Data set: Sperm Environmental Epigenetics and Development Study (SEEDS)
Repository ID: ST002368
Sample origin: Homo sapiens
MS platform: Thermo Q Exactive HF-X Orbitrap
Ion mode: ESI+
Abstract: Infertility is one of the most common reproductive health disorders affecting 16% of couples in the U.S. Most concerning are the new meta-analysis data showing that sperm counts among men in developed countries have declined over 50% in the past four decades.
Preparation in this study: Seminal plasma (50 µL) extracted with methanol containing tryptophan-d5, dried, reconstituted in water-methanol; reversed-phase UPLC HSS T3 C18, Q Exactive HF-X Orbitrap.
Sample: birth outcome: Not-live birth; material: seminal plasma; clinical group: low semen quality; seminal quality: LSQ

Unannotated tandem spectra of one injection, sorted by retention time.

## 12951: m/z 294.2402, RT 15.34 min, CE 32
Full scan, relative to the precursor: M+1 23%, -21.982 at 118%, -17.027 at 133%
[294.243]=1.000|[266.823]=0.399|[236.879]=0.347|
[208.883]=0.281|[250.894]=0.247|[268.905]=0.167|
[80.948]=0.162|[248.903]=0.151|[265.824]=0.138|
[254.889]=0.128|[190.873]=0.128|[221.881]=0.118|
[218.868]=0.111|[203.870]=0.109|[132.958]=0.104|
[280.912]=0.101|[84.960]=0.099|[279.934]=0.082

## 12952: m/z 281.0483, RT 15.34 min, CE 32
[208.883]=1.000|[180.887]=0.953|[165.092]=0.711|
[281.044]=0.696|[226.889]=0.693|[95.086]=0.657|
[85.029]=0.551|[109.101]=0.543|[80.948]=0.505|
[82.945]=0.454|[99.043]=0.388|[111.116]=0.374|
[237.927]=0.366|[197.892]=0.365|[69.070]=0.365|
[92.962]=0.311

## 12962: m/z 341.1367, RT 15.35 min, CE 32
[71.086]=1.000|[60.081]=0.830|[80.948]=0.797|
[57.070]=0.751|[323.193]=0.732

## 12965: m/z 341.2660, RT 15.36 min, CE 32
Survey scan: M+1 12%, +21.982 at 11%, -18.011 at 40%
[341.267]=1.000|[285.172]=0.021|[71.085]=0.018|
[80.948]=0.018|[142.940]=0.016|[323.202]=0.014|
[286.034]=0.012|[60.081]=0.012

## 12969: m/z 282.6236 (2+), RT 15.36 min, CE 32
[250.178]=1.000|[81.070]=0.334|[95.085]=0.233|
[69.070]=0.197|[503.184]=0.191|[97.101]=0.188|
[300.062]=0.183|[135.117]=0.172|[57.070]=0.158|
[109.101]=0.148|[367.190]=0.144|[89.059]=0.135|
[247.241]=0.134|[149.133]=0.130|[67.054]=0.129|
[265.253]=0.126|[80.947]=0.124|[121.102]=0.119

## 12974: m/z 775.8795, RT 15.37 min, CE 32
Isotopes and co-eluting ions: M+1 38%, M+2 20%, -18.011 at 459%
[439.914]=1.000|[598.882]=0.490|[599.887]=0.262|
[72.937]=0.257|[457.862]=0.199|[191.879]=0.197|
[190.874]=0.187|[440.920]=0.185|[405.871]=0.174|
[55.935]=0.133|[66.960]=0.132

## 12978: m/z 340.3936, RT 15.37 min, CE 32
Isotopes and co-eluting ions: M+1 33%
[340.394]=1.000|[100.113]=0.118|[203.873]=0.062|
[311.930]=0.061|[323.951]=0.046|[80.948]=0.041|
[60.081]=0.039|[305.940]=0.033|[167.036]=0.032|
[285.173]=0.031|[312.926]=0.029|[219.870]=0.028|
[221.884]=0.028|[324.957]=0.026|[102.037]=0.025

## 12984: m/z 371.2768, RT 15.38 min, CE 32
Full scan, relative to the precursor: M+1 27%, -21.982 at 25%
[371.277]=1.000|[161.029]=0.057|[312.297]=0.036|
[73.047]=0.030|[322.953]=0.029|[285.011]=0.026|
[91.058]=0.026|[202.873]=0.024|[355.069]=0.022|
[304.942]=0.022|[80.948]=0.017|[310.935]=0.015|
[220.885]=0.013|[218.870]=0.009|[268.262]=0.008|
[89.060]=0.007|[292.924]=0.006|[286.932]=0.006

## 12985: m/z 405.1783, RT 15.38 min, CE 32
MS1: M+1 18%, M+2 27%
[194.980]=1.000|[166.984]=0.292|[359.172]=0.257|
[134.959]=0.200|[150.990]=0.185|[285.243]=0.143|
[405.173]=0.105|[181.052]=0.100|[148.975]=0.076|
[174.991]=0.067|[80.948]=0.061|[189.004]=0.061|
[187.025]=0.055|[173.012]=0.054|[116.948]=0.050|
[158.995]=0.047|[195.021]=0.046|[168.997]=0.042

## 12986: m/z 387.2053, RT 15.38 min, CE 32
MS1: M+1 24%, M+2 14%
[285.174]=1.000|[267.164]=0.331|[303.184]=0.213|
[341.201]=0.165|[373.189]=0.091|[80.948]=0.088|
[131.003]=0.063|[355.170]=0.053|[299.192]=0.050|
[167.043]=0.041|[112.990]=0.039|[355.072]=0.036|
[168.053]=0.036|[82.944]=0.033|[317.200]=0.031|
[185.009]=0.024|[285.117]=0.023|[53.928]=0.022

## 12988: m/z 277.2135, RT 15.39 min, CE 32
[235.169]=1.000|[277.217]=0.516|[208.884]=0.424|
[72.937]=0.224|[190.874]=0.203|[84.960]=0.190|
[248.930]=0.160|[179.108]=0.151|[230.918]=0.145|
[191.881]=0.121|[57.070]=0.113|[206.868]=0.113|
[80.948]=0.111|[224.876]=0.100|[84.938]=0.092|
[55.935]=0.092|[90.947]=0.087|[207.875]=0.087

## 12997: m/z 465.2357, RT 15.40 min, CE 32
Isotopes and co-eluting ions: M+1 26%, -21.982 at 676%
[465.235]=1.000|[124.938]=0.041|[80.948]=0.021|
[180.964]=0.011
